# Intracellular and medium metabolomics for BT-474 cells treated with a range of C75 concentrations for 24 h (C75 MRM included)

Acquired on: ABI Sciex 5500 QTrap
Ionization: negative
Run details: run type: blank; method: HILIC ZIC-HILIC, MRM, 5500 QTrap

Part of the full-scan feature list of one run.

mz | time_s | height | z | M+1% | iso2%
88.040 | 393 | 7.5e3 | - | - | -
128.035 | 397 | 1.1e3 | - | - | -
88.040 | 397 | 6.6e3 | - | - | -
79.957 | 403 | 8.0e2 | - | - | -
73.033 | 405 | 1.5e4 | - | - | -
88.040 | 405 | 7.4e3 | - | - | -
115.004 | 408 | 9.2e3 | - | - | -
74.007 | 409 | 7.0e2 | - | - | -
120.012 | 410 | 2.6e4 | - | - | -
88.040 | 412 | 7.2e3 | - | - | -
78.960 | 418 | 3.0e2 | - | - | -
71.014 | 421 | 1.0e4 | - | - | -
128.035 | 423 | 9.7e2 | - | - | -
79.957 | 424 | 1.0e3 | - | - | -
88.040 | 426 | 7.1e3 | - | - | -
115.004 | 427 | 2.9e4 | - | - | -
74.007 | 435 | 6.1e2 | - | - | -
88.040 | 439 | 5.5e3 | - | - | -
120.012 | 440 | 2.1e3 | - | - | -
79.957 | 445 | 1.6e3 | - | - | -
115.004 | 459 | 3.8e4 | - | - | -
74.007 | 460 | 7.8e2 | - | - | -
71.014 | 461 | 1.4e4 | - | - | -
111.009 | 700 | 2.0e4 | - | - | -
131.083 | 778 | 1.7e4 | - | - | -
156.078 | 779 | 1.1e3 | - | - | -
